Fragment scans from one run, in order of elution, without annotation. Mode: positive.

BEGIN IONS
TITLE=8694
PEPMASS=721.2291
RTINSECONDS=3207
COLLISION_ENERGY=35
253.0179 2
271.0749 100
272.1010 4
289.1252 10
313.1274 2
433.1530 30
519.1829 3
520.1958 2
559.1329 13
677.4999 1
684.4987 1
692.8774 1
702.3284 3
703.3288 4
END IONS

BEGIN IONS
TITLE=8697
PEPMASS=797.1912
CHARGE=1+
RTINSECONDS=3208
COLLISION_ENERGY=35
261.1678 5
271.0063 97
313.1371 3
367.0946 2
403.2247 3
433.1328 3
475.1649 1
501.2162 1
519.0557 100
531.1763 1
549.1098 14
651.1255 3
778.5467 2
779.3051 4
END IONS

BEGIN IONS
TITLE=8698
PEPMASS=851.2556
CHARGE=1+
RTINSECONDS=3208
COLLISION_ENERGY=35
271.0551 84
272.2578 3
313.2334 2
354.8397 2
433.1168 9
500.9705 3
517.1456 2
519.1583 100
520.2411 4
521.1713 6
585.2028 2
603.2654 10
765.1906 3
833.1523 16
END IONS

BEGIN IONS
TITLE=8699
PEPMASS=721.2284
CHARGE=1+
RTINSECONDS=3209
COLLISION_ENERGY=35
253.1762 3
271.0839 100
272.1411 4
289.1364 10
433.0584 22
519.1874 7
520.1655 1
559.1680 10
673.5164 2
677.5449 2
685.3464 2
702.2086 2
703.2339 4
711.5300 2
END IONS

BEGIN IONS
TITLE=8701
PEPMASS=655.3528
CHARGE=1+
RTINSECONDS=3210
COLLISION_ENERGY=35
270.9973 45
273.1442 56
407.2016 72
479.2542 97
483.2213 37
493.2452 37
523.1441 43
573.5202 58
575.3032 44
589.1804 53
611.4252 84
619.4363 60
623.2303 35
637.3134 100
END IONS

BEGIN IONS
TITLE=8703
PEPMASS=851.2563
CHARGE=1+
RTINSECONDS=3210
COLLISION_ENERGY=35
271.0611 94
336.9567 2
433.0466 8
475.1495 4
516.9325 2
519.1613 100
520.2855 3
521.1356 3
561.0668 2
603.2333 7
689.0704 2
749.8972 2
765.1780 3
833.0019 16
END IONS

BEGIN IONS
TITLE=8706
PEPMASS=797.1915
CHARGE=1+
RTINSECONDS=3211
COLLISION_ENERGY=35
261.0842 6
262.0240 4
270.9866 100
272.0585 50
314.1812 4
368.1298 3
403.0468 4
519.0094 57
520.1393 87
532.3702 3
549.2369 9
550.0865 19
665.7968 4
780.0864 7
END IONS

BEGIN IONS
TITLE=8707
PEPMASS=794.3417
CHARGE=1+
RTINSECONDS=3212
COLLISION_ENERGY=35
271.1858 100
272.0671 67
424.1970 12
519.2500 63
520.1830 85
522.1177 16
543.7103 30
546.2456 32
646.6730 17
744.0965 15
750.4708 16
762.5425 25
775.7831 39
776.4657 82
END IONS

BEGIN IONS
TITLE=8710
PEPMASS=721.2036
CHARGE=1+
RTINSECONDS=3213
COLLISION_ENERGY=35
253.0359 4
271.0370 100
272.0800 6
289.0681 12
433.0362 32
519.1668 8
520.1667 5
557.2643 3
558.2483 4
559.2878 17
673.8809 3
677.3919 2
702.2023 5
702.9140 3
END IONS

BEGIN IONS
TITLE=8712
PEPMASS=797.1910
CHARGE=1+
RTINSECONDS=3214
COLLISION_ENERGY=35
261.0241 5
262.0754 2
271.0334 100
272.0536 53
314.2601 3
403.1311 3
404.0865 4
519.0660 60
520.1332 88
549.1793 4
550.1572 14
562.0980 2
651.7869 2
780.0797 17
END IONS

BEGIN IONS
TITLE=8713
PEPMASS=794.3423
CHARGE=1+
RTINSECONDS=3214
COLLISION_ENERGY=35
271.0145 62
272.1690 90
434.0350 17
519.1536 58
520.1443 100
522.2705 21
554.9921 11
573.3521 10
594.6883 12
704.5532 10
708.4138 17
731.8956 13
744.2550 19
776.2114 78
END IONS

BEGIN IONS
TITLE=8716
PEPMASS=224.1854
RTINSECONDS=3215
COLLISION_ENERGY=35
163.9830 4
165.0158 2
177.9875 3
182.9363 20
196.0809 7
200.9384 1
206.1624 18
207.0812 100
208.0713 8
END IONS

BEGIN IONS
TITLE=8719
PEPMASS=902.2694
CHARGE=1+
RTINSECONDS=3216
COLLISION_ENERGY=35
300.2081 24
449.3225 68
485.9227 75
667.3221 35
726.3748 24
740.5780 25
815.5435 38
822.1783 25
841.3503 33
848.2322 61
855.9988 24
858.2246 39
883.6233 50
884.4106 100
END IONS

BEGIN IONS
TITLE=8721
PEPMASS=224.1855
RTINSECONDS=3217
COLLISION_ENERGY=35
164.0622 4
164.9255 1
178.1393 5
182.9459 22
196.1484 6
200.9229 1
206.1633 12
207.0854 100
208.0288 7
END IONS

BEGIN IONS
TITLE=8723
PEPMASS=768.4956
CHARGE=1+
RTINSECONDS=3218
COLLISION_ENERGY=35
265.0993 32
309.1550 27
322.8953 31
327.3991 26
367.0779 71
385.2949 40
410.8940 82
425.0004 56
429.1201 80
454.9644 43
468.9930 49
485.0468 100
513.2144 54
750.4027 58
END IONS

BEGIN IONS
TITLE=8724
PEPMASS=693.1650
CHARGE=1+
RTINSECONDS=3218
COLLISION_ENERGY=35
271.0880 100
313.0887 32
475.1535 66
489.1118 7
516.9596 4
519.0755 4
530.0325 3
561.1649 23
607.0523 9
643.1999 6
660.5986 3
661.3702 10
674.6247 10
675.2356 26
END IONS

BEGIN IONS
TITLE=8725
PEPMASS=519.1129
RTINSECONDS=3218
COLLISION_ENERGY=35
271.1053 100
433.0862 21
475.1437 3
500.9966 4
END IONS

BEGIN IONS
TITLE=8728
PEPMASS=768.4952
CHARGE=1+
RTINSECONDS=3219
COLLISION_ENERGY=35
265.0747 29
302.1171 29
323.1158 45
353.1611 24
367.0179 68
385.0599 62
411.0251 95
425.0077 100
428.9717 36
469.0185 78
473.2711 58
485.0434 84
550.3005 29
750.2651 47
END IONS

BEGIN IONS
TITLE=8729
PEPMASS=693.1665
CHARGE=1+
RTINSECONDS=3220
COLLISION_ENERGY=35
271.0014 100
313.1721 23
433.1598 3
456.8705 2
475.1163 73
489.2806 8
517.3188 3
561.1027 18
607.2786 4
642.9891 4
657.1650 3
661.2213 10
674.7654 9
675.3924 13
END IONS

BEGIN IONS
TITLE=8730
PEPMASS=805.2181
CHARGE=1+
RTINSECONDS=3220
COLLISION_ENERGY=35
271.1132 68
349.1467 4
367.0749 2
433.0719 5
475.1317 2
501.1337 2
517.2196 2
519.0947 100
539.1102 2
557.1300 15
561.1663 2
629.1665 2
719.1620 2
787.3792 3
END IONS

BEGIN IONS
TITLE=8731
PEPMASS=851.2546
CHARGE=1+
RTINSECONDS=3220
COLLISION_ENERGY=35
271.1178 85
272.1026 57
433.0130 7
434.0924 13
475.1198 6
476.1125 5
519.1178 65
520.1580 100
521.2613 7
604.3533 12
720.1871 4
816.2300 9
820.0980 5
834.0988 42
END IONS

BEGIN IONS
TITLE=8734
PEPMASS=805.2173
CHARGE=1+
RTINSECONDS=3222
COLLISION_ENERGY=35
271.0722 58
313.1149 2
433.0878 9
475.2732 2
501.0205 2
519.1104 100
521.1918 2
539.1427 2
557.1717 14
561.2276 2
719.0350 2
761.5005 2
786.2156 2
787.2111 4
END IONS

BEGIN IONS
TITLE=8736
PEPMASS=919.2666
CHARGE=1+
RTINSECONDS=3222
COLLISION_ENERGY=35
271.2907 19
359.3158 16
433.1902 18
518.9212 15
521.4462 8
581.3203 7
595.1546 8
727.2608 18
736.3183 8
750.0942 6
783.5439 11
834.1224 8
888.9622 100
901.1298 52
END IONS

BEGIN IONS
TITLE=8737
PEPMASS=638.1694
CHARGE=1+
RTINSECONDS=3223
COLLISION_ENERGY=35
255.0971 56
256.0438 91
257.1424 44
258.1703 23
301.0898 4
302.1224 5
418.2292 5
419.9719 5
504.2118 31
505.1754 40
506.2156 100
551.2761 6
552.1069 6
585.2181 5
END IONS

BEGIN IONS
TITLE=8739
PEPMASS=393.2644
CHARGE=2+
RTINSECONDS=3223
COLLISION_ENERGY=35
309.1578 19
310.1326 19
335.2634 17
349.1345 16
350.9983 15
358.2763 87
366.9818 24
375.1219 100
376.3546 15
385.2505 17
402.0599 29
410.9932 23
432.4171 34
446.1923 19
END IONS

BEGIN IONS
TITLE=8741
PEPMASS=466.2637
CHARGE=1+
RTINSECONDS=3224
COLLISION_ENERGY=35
164.1934 12
253.0920 14
269.0845 17
272.2307 23
287.0429 43
299.2778 13
304.0930 43
310.8210 15
400.6897 16
442.1343 16
448.2600 100
449.3559 21
452.4253 35
457.5413 12
END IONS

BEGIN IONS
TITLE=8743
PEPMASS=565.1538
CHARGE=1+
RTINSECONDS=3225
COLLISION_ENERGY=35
271.0158 100
317.1392 9
403.0204 3
433.1039 51
479.2454 2
529.1270 2
547.1833 5
END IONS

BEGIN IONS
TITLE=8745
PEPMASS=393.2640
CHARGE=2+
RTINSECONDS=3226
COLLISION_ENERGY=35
147.0841 22
271.2419 14
297.0218 12
332.9708 18
346.9806 17
358.1253 100
367.0670 26
371.0891 15
375.1251 78
376.1221 24
402.2593 35
432.0916 24
446.2578 22
476.2080 19
END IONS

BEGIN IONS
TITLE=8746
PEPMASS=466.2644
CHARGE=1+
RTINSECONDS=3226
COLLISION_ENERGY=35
233.1667 10
237.2893 10
256.9146 9
272.2971 15
287.1554 29
302.9683 32
304.1365 27
374.8962 11
383.0557 11
407.4435 15
409.3247 9
425.4959 9
448.2120 100
449.0711 12
END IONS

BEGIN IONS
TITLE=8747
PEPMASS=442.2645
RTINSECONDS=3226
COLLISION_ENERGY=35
191.0804 29
198.2207 39
262.2515 55
278.0500 35
295.2169 52
310.0126 61
361.3721 100
367.1479 42
380.3381 37
383.1867 53
423.3492 39
424.2906 85
425.2283 52
428.3561 39
END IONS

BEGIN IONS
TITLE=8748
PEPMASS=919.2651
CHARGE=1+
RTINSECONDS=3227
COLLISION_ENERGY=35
271.1351 39
287.0771 26
433.1667 10
579.6507 9
597.2814 12
671.4576 11
703.1506 13
738.7604 19
756.8506 22
788.3622 9
847.0678 9
888.9874 100
901.2062 24
909.7204 18
END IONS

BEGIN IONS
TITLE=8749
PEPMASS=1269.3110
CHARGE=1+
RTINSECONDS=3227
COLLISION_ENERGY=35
768.1006 83
843.6066 37
953.1868 100
965.1659 37
1092.4567 50
1182.2507 86
1183.9391 41
1184.9897 65
1207.2200 17
END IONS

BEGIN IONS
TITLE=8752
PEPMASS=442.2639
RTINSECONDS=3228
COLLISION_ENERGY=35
147.0704 28
217.2575 25
254.2217 42
295.0296 60
308.2296 26
335.8852 26
367.7119 32
379.4055 32
383.3018 100
398.2703 32
406.1954 44
415.3460 37
424.1910 73
425.1525 34
END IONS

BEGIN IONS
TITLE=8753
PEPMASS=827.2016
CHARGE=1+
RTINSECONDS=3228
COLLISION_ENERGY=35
261.1282 3
271.1060 10
286.1445 7
301.1590 69
343.1684 4
433.2502 4
463.0418 7
505.1281 3
519.1217 15
549.1435 100
579.1511 9
681.0390 3
741.0472 3
808.7881 3
END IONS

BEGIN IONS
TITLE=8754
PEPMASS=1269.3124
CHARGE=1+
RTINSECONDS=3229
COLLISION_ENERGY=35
506.3155 26
557.4209 31
591.4695 18
685.0455 35
973.5746 49
1179.8286 36
1188.3459 36
1224.3645 100
1239.9479 31
END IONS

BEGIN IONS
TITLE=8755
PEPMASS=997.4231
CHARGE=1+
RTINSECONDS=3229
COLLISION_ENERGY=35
433.0964 85
457.1740 13
577.6254 13
673.1900 17
682.3497 24
707.0961 18
775.3130 27
783.4855 17
821.5490 14
834.8252 100
835.6440 51
916.2661 34
953.1887 29
974.3778 37
END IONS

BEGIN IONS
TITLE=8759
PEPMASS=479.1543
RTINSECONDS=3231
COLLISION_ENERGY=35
277.0627 29
317.1403 98
343.2684 61
415.0556 47
417.9282 26
419.1853 86
421.0869 51
427.9025 34
433.1431 74
435.3208 46
448.6995 55
451.1483 28
461.4385 100
465.3142 31
END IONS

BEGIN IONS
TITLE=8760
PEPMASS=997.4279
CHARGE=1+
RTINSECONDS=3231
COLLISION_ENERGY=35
432.9613 38
595.0262 34
596.6482 14
673.4192 30
675.3943 14
690.7089 16
731.5324 31
817.4789 12
835.2612 100
861.0474 36
942.1544 23
953.5134 12
979.1907 80
984.0017 16
END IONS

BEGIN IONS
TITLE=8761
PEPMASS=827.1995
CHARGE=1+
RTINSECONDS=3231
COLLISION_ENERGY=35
257.9381 4
261.0277 3
271.1205 16
286.1657 4
301.1140 64
433.2400 3
463.0739 5
505.1932 3
519.1740 14
549.1583 100
579.2609 7
681.2171 3
741.0107 3
783.0005 2
END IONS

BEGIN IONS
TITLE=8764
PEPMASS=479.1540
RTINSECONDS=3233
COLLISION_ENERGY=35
289.0073 18
316.8126 16
331.3772 77
370.8905 16
374.7392 34
393.2945 16
435.3771 74
443.3672 83
448.3591 49
451.2354 29
457.1975 16
460.3241 17
461.2292 100
463.2125 21
END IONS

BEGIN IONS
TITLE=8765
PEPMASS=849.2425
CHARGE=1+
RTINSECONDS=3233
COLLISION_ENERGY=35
271.1220 63
313.1018 4
433.1224 8
475.1614 2
519.1219 100
523.8669 1
543.3232 2
561.0388 1
583.1972 3
601.3209 7
699.1172 2
787.2360 3
812.9686 2
831.2178 22
END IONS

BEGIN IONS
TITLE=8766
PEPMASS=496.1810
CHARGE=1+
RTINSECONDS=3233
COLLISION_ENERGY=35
231.1230 20
331.1165 11
347.4280 14
375.1257 11
428.4545 14
438.8322 11
447.0786 11
450.1796 17
452.3165 56
460.4546 22
464.2953 11
477.7699 34
478.4002 100
479.2769 37
END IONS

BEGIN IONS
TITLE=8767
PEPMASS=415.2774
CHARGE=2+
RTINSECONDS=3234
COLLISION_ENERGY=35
133.0144 27
176.9870 27
221.0673 13
278.8210 13
309.1124 13
323.0297 36
353.1265 16
367.0801 44
397.3300 32
402.3488 41
446.2908 94
490.3298 100
534.3305 42
578.2380 22
END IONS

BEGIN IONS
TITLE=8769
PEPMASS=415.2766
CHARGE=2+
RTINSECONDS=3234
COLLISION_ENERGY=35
133.0486 22
221.1288 25
265.0175 21
308.9702 19
322.9861 48
327.1327 13
367.1339 44
371.0901 14
388.1452 19
397.2543 33
402.3557 49
446.3481 100
490.2796 90
534.3099 65
END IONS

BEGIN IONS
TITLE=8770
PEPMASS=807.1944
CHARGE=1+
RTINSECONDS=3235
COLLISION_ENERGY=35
271.0908 100
271.9082 24
395.2438 9
433.0787 11
519.2495 38
520.1444 30
521.1864 33
541.0560 11
559.1956 29
631.4070 9
763.4793 9
775.4716 9
788.5837 13
789.2193 46
END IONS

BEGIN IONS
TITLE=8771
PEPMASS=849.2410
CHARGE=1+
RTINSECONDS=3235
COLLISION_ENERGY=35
271.0833 63
313.0247 7
403.3771 2
433.1118 8
475.1576 3
519.1420 100
561.1538 2
583.1274 5
601.1939 13
787.1783 8
805.2874 4
817.3605 4
830.3391 2
831.2373 23
END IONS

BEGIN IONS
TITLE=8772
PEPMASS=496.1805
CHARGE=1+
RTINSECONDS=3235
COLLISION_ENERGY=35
230.0869 25
271.0216 21
323.2933 17
331.0227 16
332.0579 17
347.1664 34
355.2610 27
409.8244 27
428.7749 18
451.0378 26
451.8748 19
453.2496 21
460.2586 28
478.0963 100
END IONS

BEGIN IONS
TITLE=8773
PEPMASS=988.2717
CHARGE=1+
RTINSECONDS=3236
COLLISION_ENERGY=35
399.2499 46
470.2893 56
663.9323 83
687.5849 38
691.1019 61
721.8152 67
752.6511 54
794.4102 43
806.4147 59
807.3328 99
826.5328 61
833.4915 56
853.5570 40
874.2186 100
END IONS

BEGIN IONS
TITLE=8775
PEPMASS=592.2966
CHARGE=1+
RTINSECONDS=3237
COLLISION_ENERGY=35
201.1935 30
219.1147 31
326.3500 12
339.0602 15
381.1758 17
411.0928 19
441.4146 17
510.7264 100
511.4496 33
519.1811 13
539.1066 14
557.1303 51
574.2021 84
575.2509 33
END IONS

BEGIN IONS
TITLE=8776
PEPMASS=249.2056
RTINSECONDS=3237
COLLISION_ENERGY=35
100.9804 6
114.9862 23
117.0240 11
173.0101 100
175.1571 6
189.1012 5
191.0537 2
193.0672 5
203.0494 6
205.2082 2
207.0518 3
220.9624 5
231.0569 27
232.1745 3
END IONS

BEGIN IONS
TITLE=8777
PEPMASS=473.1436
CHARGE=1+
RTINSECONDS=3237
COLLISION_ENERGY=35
177.1263 13
215.1371 10
306.1619 15
311.2484 24
323.6675 11
340.3226 17
353.0746 16
369.4379 11
401.3261 16
436.0992 16
454.2082 32
455.3511 100
456.3946 31
463.7184 32
END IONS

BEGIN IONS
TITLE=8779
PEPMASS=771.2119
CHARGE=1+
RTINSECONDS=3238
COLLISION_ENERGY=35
229.0308 1
258.1903 2
271.0784 100
286.1624 3
301.0588 36
313.3033 1
397.2839 1
608.9848 2
735.1124 3
752.7028 3
753.4128 9
END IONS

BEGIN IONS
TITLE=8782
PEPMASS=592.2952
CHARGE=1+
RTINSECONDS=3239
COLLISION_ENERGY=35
201.1329 11
219.1607 36
281.0784 11
326.9952 12
411.0330 81
415.1291 11
459.4035 12
510.9146 74
539.2870 25
563.9419 14
573.0803 12
574.2709 100
575.1840 17
580.0365 15
END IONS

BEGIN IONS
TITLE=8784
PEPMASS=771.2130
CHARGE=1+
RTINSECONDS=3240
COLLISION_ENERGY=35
240.0658 1
258.0991 2
268.1879 1
271.0084 100
286.1306 3
301.1033 38
313.1435 1
367.1447 1
397.2523 1
433.2225 1
593.4874 1
735.2951 3
752.4112 2
753.2250 15
END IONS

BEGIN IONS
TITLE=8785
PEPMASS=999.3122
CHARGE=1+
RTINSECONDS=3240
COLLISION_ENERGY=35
432.9516 25
519.0859 100
587.5430 10
593.5124 10
632.8586 9
645.3425 10
675.4474 11
741.0231 9
751.1714 31
759.5397 10
772.4388 9
775.0776 14
924.7297 9
981.4224 14
END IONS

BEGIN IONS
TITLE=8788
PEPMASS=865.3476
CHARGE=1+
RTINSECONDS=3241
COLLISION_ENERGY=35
271.1710 100
349.2480 2
373.0943 3
415.2088 9
433.0820 79
519.2135 9
549.2478 4
617.4417 3
685.1381 7
703.4395 19
795.4275 3
821.2686 3
829.1098 6
847.1267 18
END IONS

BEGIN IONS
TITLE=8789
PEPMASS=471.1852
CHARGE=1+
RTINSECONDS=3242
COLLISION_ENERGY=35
165.0688 15
223.1547 10
257.1400 19
266.9249 12
309.1172 12
337.2538 11
367.3658 12
396.0172 11
397.3841 15
411.2061 12
435.0190 16
453.1531 100
454.2654 20
461.7071 11
END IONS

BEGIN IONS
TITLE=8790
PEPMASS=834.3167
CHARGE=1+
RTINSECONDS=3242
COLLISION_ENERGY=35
302.0414 12
309.1310 24
327.2738 11
435.0162 16
445.1568 12
446.2252 13
453.0375 93
471.0521 100
488.5938 32
489.2000 29
634.6118 12
635.2740 40
653.2145 12
816.2435 21
END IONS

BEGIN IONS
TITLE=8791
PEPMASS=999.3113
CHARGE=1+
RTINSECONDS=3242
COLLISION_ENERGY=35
439.2678 10
519.0630 100
569.2686 18
587.2341 11
750.7478 14
751.4030 29
752.7789 15
817.2096 9
837.1176 20
902.8383 10
911.8656 14
919.3063 10
963.3070 26
981.3845 27
END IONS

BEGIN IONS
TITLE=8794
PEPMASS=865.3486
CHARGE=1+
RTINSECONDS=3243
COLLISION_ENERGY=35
271.0349 100
283.2050 3
313.1282 2
361.1557 2
397.2759 3
415.2202 5
433.0685 59
519.1139 7
685.3748 5
703.2539 12
829.5400 2
833.2432 1
846.9180 7
847.6417 2
END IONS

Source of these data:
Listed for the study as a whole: Petroselinum crispum, blank sample
Acquired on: LTQ-FT (Thermo Fisher Scientific)
This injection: organism: Petroselinum crispum; cultivar: Paramount; tissue: shoot; treatment: greenhouse grown, 34S labeled
Data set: LC-MS analysis of parsley
